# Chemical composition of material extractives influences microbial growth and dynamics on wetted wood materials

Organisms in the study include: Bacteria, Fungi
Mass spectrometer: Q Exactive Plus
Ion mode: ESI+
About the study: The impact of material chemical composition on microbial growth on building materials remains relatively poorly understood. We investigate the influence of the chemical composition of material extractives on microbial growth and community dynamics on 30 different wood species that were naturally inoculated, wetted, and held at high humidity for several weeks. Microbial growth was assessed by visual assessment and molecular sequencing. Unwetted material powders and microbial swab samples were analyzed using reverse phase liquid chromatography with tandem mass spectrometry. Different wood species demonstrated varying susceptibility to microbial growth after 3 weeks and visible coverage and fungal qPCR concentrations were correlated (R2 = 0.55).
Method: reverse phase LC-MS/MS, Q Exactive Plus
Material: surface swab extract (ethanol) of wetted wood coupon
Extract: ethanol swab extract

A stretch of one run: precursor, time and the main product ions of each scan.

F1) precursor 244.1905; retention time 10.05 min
ProductMz	RA
81.070	21
83.085	11
95.085	17
107.085	10
121.101	12
163.148	43
173.132	12
180.174	87
181.159	18
198.186	11
208.169	100
209.173	9
226.180	97
227.184	9

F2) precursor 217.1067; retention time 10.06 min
ProductMz	RA
55.054	6
69.070	14
81.070	6
83.049	23
85.065	5
101.060	12
109.101	8
111.044	52
135.117	3
155.070	100
173.081	91
174.084	3
199.096	9
217.106	75

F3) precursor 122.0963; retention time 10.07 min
ProductMz	RA
56.965	38
61.007	84
70.013	100
70.980	3
77.020	6
79.018	37
79.054	1
81.070	3
86.026	4
88.023	2
95.049	1
122.096	45

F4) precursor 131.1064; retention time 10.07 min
ProductMz	RA
68.994	4
72.937	6
73.065	5
75.026	5
77.999	11
78.999	14
87.004	8
88.004	19
89.060	6
112.967	4
113.964	100
114.966	4
115.964	34
127.979	7

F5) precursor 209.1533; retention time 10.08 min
ProductMz	RA
57.070	3
59.049	26
81.070	3
84.960	100
85.963	4
86.956	3
109.100	3
117.959	5
121.065	3
125.986	15
126.972	4
149.060	3
177.055	7
209.153	6

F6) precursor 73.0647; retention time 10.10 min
ProductMz	RA
51.677	10
55.144	10
60.401	11
61.810	11
68.716	12
73.065	100

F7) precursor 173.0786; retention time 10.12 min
ProductMz	RA
59.049	9
67.054	16
83.049	4
95.085	6
101.059	5
104.008	15
109.101	27
111.044	9
122.019	6
130.967	18
132.003	100
150.014	5
155.070	10
173.079	97

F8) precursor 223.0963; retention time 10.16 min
ProductMz	RA
72.937	3
97.969	10
113.963	23
137.964	14
138.972	4
140.962	6
141.935	3
141.958	24
149.023	100
150.026	6
156.982	3
159.946	4
177.054	8
182.962	5

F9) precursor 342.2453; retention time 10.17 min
ProductMz	RA
57.070	3
75.026	100
76.026	4
93.037	5
95.085	8
113.906	4
114.091	4
117.073	16
163.076	15
240.232	8
256.209	6
301.140	43

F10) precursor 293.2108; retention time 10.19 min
ProductMz	RA
51.959	2
66.033	2
91.054	2
101.059	3
111.008	2
115.039	24
129.018	15
133.049	3
145.065	8
146.073	11
157.049	100
251.106	61
252.109	4
293.212	4

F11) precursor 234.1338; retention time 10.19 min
ProductMz	RA
65.908	2
83.049	6
83.085	2
100.112	4
101.060	5
111.044	26
155.070	40
170.923	2
173.081	66
199.097	10
217.107	100
218.111	5

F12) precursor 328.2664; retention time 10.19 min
ProductMz	RA
75.026	100
76.026	2
80.060	2
80.076	1
93.036	8
98.984	29
100.948	2
117.073	11
193.122	2
275.201	2
286.219	13
290.138	2
293.211	3
304.229	7

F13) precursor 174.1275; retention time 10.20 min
ProductMz	RA
67.054	15
95.085	5
104.008	4
109.101	8
122.019	5
132.003	21
132.080	15
133.064	3
174.127	100

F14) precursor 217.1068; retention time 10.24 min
ProductMz	RA
55.055	15
69.070	13
79.054	9
81.070	11
83.049	24
83.085	9
97.101	31
107.085	22
111.044	53
125.096	34
135.080	15
155.070	100
173.081	90
217.106	90

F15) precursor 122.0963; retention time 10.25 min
ProductMz	RA
56.965	40
61.007	70
70.013	100
77.020	3
79.018	45
81.070	2
86.025	6
88.023	2
95.049	2
122.096	65

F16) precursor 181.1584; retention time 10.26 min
ProductMz	RA
56.942	6
72.937	13
81.070	7
95.049	6
95.085	8
97.969	27
98.984	18
100.957	14
113.963	100
127.015	5
127.979	8
140.951	7
141.959	27
141.983	10

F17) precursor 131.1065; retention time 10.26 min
ProductMz	RA
68.993	4
72.937	5
73.065	3
75.026	3
77.999	13
78.999	11
87.004	9
88.004	15
89.060	4
112.967	6
113.964	100
114.965	4
115.964	29
127.979	8

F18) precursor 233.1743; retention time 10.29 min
ProductMz	RA
57.070	40
66.043	3
70.980	3
80.034	3
100.112	5
107.905	4
111.044	17
155.070	34
171.138	49
172.142	4
173.081	59
193.016	6
217.107	100

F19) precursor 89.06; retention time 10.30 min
ProductMz	RA
64.085	14
70.065	73
72.044	100
72.081	59

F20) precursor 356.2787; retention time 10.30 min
ProductMz	RA
75.026	4
118.077	15
137.072	3
159.117	4
160.125	3
161.096	98
162.099	3
176.119	35
177.090	36
193.123	3
249.184	100
250.188	4
293.190	3
327.262	3

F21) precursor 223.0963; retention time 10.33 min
ProductMz	RA
72.937	6
96.972	7
97.969	23
113.964	53
137.964	20
138.972	5
140.961	14
141.958	61
149.023	100
150.027	7
155.975	6
159.946	8
177.055	8
182.962	9

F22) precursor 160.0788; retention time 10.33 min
ProductMz	RA
58.935	4
74.042	6
75.026	66
92.052	40
103.054	34
117.960	19
118.032	100
119.957	10
122.849	5
131.049	84
133.064	25
136.042	12

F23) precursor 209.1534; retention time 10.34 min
ProductMz	RA
59.049	31
73.065	5
82.081	4
84.960	100
86.964	5
87.091	4
101.060	4
107.086	5
117.959	7
125.986	10
133.101	4
177.054	5
191.072	5
209.153	17

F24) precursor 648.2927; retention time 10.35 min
ProductMz	RA
79.054	8
81.070	65
93.070	8
95.086	10
107.085	11
109.101	11
119.086	7
121.101	7
123.117	6
194.027	27
281.058	10
297.053	100
298.056	7
346.169	6

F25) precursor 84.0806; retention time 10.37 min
ProductMz	RA
51.923	19
56.050	39
61.085	16
84.080	100

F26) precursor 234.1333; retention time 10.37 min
ProductMz	RA
57.070	4
80.046	3
83.049	5
100.112	3
101.060	13
111.044	22
155.070	42
171.137	4
171.224	3
173.081	62
199.096	6
207.030	3
217.107	100
218.110	6

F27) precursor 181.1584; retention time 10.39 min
ProductMz	RA
56.965	19
89.060	7
96.972	28
98.961	100
108.961	6
111.968	22
112.966	22
116.972	40
121.101	7
123.080	19
139.963	6
139.988	65
140.951	40
140.962	21

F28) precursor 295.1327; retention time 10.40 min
ProductMz	RA
57.070	5
107.049	21
115.039	12
121.101	2
129.018	10
131.049	3
149.023	3
157.049	57
158.053	7
171.138	100
172.141	15
199.075	2
211.075	16
253.122	2

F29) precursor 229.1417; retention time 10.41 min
ProductMz	RA
79.934	6
81.069	9
95.085	13
101.965	26
109.101	11
144.995	9
145.954	32
159.123	8
165.841	7
229.141	100

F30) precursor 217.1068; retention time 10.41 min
ProductMz	RA
55.054	5
69.070	6
71.049	3
83.049	18
95.085	4
97.101	4
101.060	7
111.044	61
135.926	7
155.070	99
173.081	82
174.084	4
199.096	5
217.106	100

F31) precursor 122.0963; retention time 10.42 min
ProductMz	RA
56.965	31
61.007	54
67.054	2
70.013	73
77.020	3
79.018	32
81.070	3
86.026	1
88.023	2
95.049	2
98.061	1
99.043	1
122.096	100

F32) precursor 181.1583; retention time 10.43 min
ProductMz	RA
56.942	7
72.937	11
96.972	2
97.969	28
98.984	14
100.957	13
113.964	100
118.967	5
127.016	5
127.979	6
139.988	2
140.961	2
141.959	31
141.983	9

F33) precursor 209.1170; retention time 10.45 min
ProductMz	RA
59.049	32
84.960	100
109.101	6
117.959	5
125.986	17
126.971	5
127.954	5
153.054	8
168.078	77
177.054	8
181.087	6
191.069	6
194.094	7
209.116	14

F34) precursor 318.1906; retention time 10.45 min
ProductMz	RA
55.018	22
56.890	3
75.026	15
107.049	3
113.059	100
118.032	7
192.087	3
256.209	15
258.187	4
263.091	4

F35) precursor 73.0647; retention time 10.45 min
ProductMz	RA
54.349	17
58.568	18
62.916	19
63.789	18
64.964	21
73.065	100

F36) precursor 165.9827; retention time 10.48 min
ProductMz	RA
59.049	38
67.054	5
73.065	100
84.937	7
84.960	37
95.085	6
111.020	14
124.956	49
125.956	4
125.964	14
140.975	6
142.967	65
149.023	5
165.984	5

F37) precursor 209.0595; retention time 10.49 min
ProductMz	RA
59.049	25
73.065	8
84.960	98
95.085	17
107.085	6
117.959	9
125.986	20
149.059	6
153.054	7
153.127	8
168.078	76
177.053	8
194.094	24
209.060	100

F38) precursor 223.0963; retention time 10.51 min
ProductMz	RA
72.937	4
96.972	7
97.969	25
113.963	52
129.139	4
137.964	14
138.972	6
140.961	11
141.958	59
149.023	100
150.027	5
159.945	5
177.054	9
182.961	6

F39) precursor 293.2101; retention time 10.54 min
ProductMz	RA
50.071	2
101.060	3
115.039	21
129.018	15
157.049	100
171.138	26
262.848	3

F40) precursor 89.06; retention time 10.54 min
ProductMz	RA
70.065	100
72.044	80
72.081	29
85.097	13

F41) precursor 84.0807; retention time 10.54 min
ProductMz	RA
56.050	100
84.081	92

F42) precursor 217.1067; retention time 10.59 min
ProductMz	RA
55.054	5
69.070	10
83.049	23
89.060	3
101.060	10
111.044	48
127.075	3
133.927	4
135.926	5
155.070	95
156.074	4
173.081	72
199.096	4
217.105	100

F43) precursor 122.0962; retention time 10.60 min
ProductMz	RA
56.965	15
61.007	28
62.929	1
70.013	37
79.018	14
79.054	2
79.919	1
81.070	3
86.025	2
95.049	2
102.928	2
103.955	1
117.996	1
122.096	100

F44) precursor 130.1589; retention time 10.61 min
ProductMz	RA
68.993	4
72.937	5
75.026	2
77.999	13
82.996	3
85.007	2
87.004	9
89.060	5
111.968	5
112.967	14
113.964	100
114.966	2
127.979	8
130.159	5

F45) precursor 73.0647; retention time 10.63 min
ProductMz	RA
53.217	17
68.310	16
73.065	100

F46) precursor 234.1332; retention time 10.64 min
ProductMz	RA
89.995	4
100.112	7
101.060	5
111.044	15
155.070	37
173.081	54
189.020	5
199.096	4
217.107	100
218.111	6

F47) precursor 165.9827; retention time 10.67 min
ProductMz	RA
59.049	35
73.065	100
84.960	23
111.020	19
124.956	52
125.964	20
140.974	7
142.967	58
143.967	8

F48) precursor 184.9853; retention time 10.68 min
ProductMz	RA
69.045	27
75.026	30
98.961	12
99.969	23
103.955	18
107.085	5
113.964	6
115.963	4
117.980	12
121.966	5
143.063	56
144.982	4
167.100	100
169.078	5

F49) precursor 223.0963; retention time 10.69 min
ProductMz	RA
72.937	5
96.972	5
97.969	22
113.964	42
129.138	8
137.964	15
138.972	5
140.962	12
141.958	46
149.023	100
150.026	5
159.946	5
177.055	8
182.961	7

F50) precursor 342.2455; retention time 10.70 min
ProductMz	RA
54.069	3
75.026	100
93.037	8
95.086	6
103.028	3
105.033	8
109.101	4
117.073	18
163.075	14
301.140	32

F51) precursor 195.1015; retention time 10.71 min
ProductMz	RA
71.940	3
72.937	13
81.033	1
89.060	5
95.049	4
111.968	4
112.967	16
113.941	2
113.964	100
127.979	5
133.086	1
149.060	1
163.075	3
167.070	6

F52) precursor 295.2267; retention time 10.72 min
ProductMz	RA
67.054	3
83.966	3
87.062	3
115.039	23
118.093	3
129.018	22
149.023	6
157.049	100
158.053	16
171.138	21
172.142	6
201.865	4
254.087	5
272.196	5

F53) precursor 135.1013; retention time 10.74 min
ProductMz	RA
73.065	100
74.068	4
89.060	22
117.091	2

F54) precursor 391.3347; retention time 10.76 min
ProductMz	RA
56.968	1
57.070	2
71.086	2
75.026	14
81.085	2
84.120	2
117.072	3
127.069	2
149.023	100
150.026	3
153.861	2
185.229	2
286.220	11
304.231	2

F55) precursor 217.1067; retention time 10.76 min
ProductMz	RA
55.054	2
69.070	11
77.971	3
83.049	19
89.059	3
101.059	11
111.044	43
111.116	3
133.928	4
135.927	6
155.070	100
173.081	68
199.097	4
217.106	85

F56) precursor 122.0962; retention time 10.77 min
ProductMz	RA
56.965	9
61.007	19
70.013	27
77.020	1
79.018	12
79.054	3
81.070	2
94.065	2
95.049	3
98.975	1
103.956	2
122.096	100

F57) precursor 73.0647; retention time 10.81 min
ProductMz	RA
53.266	11
64.061	11
73.065	100

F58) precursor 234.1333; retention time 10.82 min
ProductMz	RA
83.049	6
100.112	6
101.060	5
111.044	25
155.070	36
163.814	4
173.081	63
199.097	5
205.770	5
207.080	4
217.107	100
218.110	5

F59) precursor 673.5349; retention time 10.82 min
ProductMz	RA
75.026	100
79.910	2
80.054	2
93.037	3
117.073	34
137.857	2
286.219	22
304.232	5
328.265	5
638.291	3

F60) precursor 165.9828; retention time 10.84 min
ProductMz	RA
58.071	6
59.049	54
73.065	100
84.959	15
111.020	30
124.956	66
125.964	25
142.967	60
143.967	10
148.086	8

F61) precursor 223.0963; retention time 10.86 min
ProductMz	RA
95.049	7
96.972	5
97.969	13
113.964	33
129.138	9
137.964	19
138.972	6
140.961	9
141.958	34
149.023	100
150.026	5
159.946	6
177.054	9
182.961	9

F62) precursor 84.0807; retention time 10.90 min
ProductMz	RA
56.050	47
61.079	24
84.081	100

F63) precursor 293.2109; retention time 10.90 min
ProductMz	RA
95.086	3
115.039	29
129.018	18
133.050	4
157.049	100
165.054	3
171.137	14
181.050	5
209.117	13
209.229	3
221.117	35
237.112	17
277.179	3
293.212	22

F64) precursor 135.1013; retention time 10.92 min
ProductMz	RA
73.065	100
74.068	4
89.060	25
117.091	3

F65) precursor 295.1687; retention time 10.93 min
ProductMz	RA
57.070	5
107.049	6
115.039	23
121.064	4
129.018	17
133.065	7
157.049	100
158.053	7
165.056	5
171.138	24
193.123	5
209.024	5
221.117	59
222.120	8

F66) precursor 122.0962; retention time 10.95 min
ProductMz	RA
56.965	3
61.007	10
70.013	11
70.972	1
79.018	2
79.054	2
81.070	1
93.893	1
95.049	2
103.956	1
105.032	1
122.096	100

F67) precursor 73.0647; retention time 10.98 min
ProductMz	RA
53.185	24
54.057	17
57.480	24
66.947	20
73.065	100

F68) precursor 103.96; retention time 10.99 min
ProductMz	RA
58.038	20
60.044	29
60.081	100

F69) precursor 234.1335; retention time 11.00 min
ProductMz	RA
53.005	2
55.055	3
111.044	27
115.848	3
155.070	35
156.074	3
173.081	59
174.084	4
199.096	6
216.139	3
217.107	100
218.109	4
224.136	3

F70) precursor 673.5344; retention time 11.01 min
ProductMz	RA
52.979	2
75.026	100
82.019	2
93.037	4
117.073	29
213.778	2
238.995	2
286.219	19
304.230	11
328.264	7
377.095	2

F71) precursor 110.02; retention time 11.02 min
ProductMz	RA
67.054	13
72.937	100
77.998	93
78.999	13
81.939	12
82.065	14
87.004	65
94.012	13

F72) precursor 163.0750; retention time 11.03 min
ProductMz	RA
55.054	20
57.070	35
73.065	5
83.086	5
89.059	48
105.033	100
145.065	9
163.075	39

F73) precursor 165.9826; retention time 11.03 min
ProductMz	RA
59.049	31
73.065	100
83.929	7
84.960	7
107.935	7
111.020	25
124.087	7
124.956	60
125.964	9
142.967	65

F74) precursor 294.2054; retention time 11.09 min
ProductMz	RA
57.070	4
72.937	2
111.007	3
115.039	22
129.018	20
139.003	4
157.049	100
161.096	25
165.055	9
171.138	13
203.107	24
221.117	38
283.264	2

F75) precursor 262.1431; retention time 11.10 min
ProductMz	RA
60.967	1
75.026	32
93.037	2
97.133	1
113.963	2
161.096	18
165.054	2
191.033	2
221.117	7
234.211	2
239.143	2
257.156	2
258.152	7
262.143	100

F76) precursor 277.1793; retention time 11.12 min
ProductMz	RA
57.070	3
105.018	2
111.007	4
115.039	9
129.018	10
133.050	4
139.002	3
157.049	31
171.138	2
179.107	5
221.117	2
235.169	100
236.173	6
277.179	50

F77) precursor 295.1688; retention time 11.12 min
ProductMz	RA
57.070	4
105.018	4
115.039	23
121.065	15
129.018	16
133.064	6
141.143	4
157.049	100
158.053	9
161.096	38
171.138	14
203.107	9
221.117	23
222.120	6

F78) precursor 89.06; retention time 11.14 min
ProductMz	RA
70.065	90
72.044	100
72.081	22

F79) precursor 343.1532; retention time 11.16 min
ProductMz	RA
69.070	2
75.026	77
93.036	6
101.022	3
105.033	100
117.073	5
163.075	99
164.078	4
207.094	3
240.213	5
258.225	7
300.255	3
301.140	20

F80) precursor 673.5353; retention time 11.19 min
ProductMz	RA
75.026	100
76.026	2
89.042	2
93.036	6
117.073	36
183.984	1
193.958	2
194.060	2
241.139	2
286.218	22
293.829	1
304.230	9
328.265	11
360.236	2

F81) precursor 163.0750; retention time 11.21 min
ProductMz	RA
55.054	9
57.070	23
70.882	3
89.059	21
105.033	100
145.065	5
163.075	45

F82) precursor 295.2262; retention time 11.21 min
ProductMz	RA
69.070	7
79.054	7
81.070	21
93.070	10
95.049	9
115.039	27
129.018	19
135.117	11
157.049	100
158.053	16
161.095	6
171.138	10
179.144	8
277.217	7

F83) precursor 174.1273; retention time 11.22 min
ProductMz	RA
59.049	5
94.069	5
96.001	5
132.080	12
174.128	100

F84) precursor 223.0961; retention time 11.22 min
ProductMz	RA
95.049	7
113.964	9
129.138	8
137.964	20
138.972	6
140.961	5
141.935	4
141.958	14
149.023	100
150.026	5
155.974	4
159.946	7
177.054	8
182.961	9

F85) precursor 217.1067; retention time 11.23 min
ProductMz	RA
55.054	3
69.070	5
75.012	2
83.049	22
89.059	4
101.060	7
111.044	49
111.116	3
135.926	6
155.070	100
156.072	3
173.081	83
199.096	5
217.105	87

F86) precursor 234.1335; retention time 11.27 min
ProductMz	RA
72.081	4
101.059	7
111.044	26
155.070	31
173.081	46
174.083	7
179.106	4
199.096	6
217.107	100

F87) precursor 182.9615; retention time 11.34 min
ProductMz	RA
69.045	30
75.026	37
93.036	3
99.969	8
103.955	8
114.956	2
115.964	2
117.979	5
121.966	2
143.063	59
143.959	2
167.100	100
168.102	5
169.079	11

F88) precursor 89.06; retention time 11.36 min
ProductMz	RA
70.065	100
72.044	87
72.081	35
80.011	17

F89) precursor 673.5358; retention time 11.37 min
ProductMz	RA
75.026	100
76.025	1
89.042	1
93.037	8
117.073	32
286.219	22
304.230	10
328.265	8
329.267	1
360.237	2

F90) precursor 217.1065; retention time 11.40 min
ProductMz	RA
69.033	4
69.070	4
83.049	30
101.060	6
111.044	53
128.003	5
155.070	96
173.080	85
185.968	5
199.096	7
217.105	100

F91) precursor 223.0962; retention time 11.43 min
ProductMz	RA
67.054	7
95.049	10
97.969	6
113.964	10
129.138	14
137.964	27
138.972	7
140.962	6
141.959	15
149.023	100
156.983	6
159.945	10
177.055	9
182.962	13
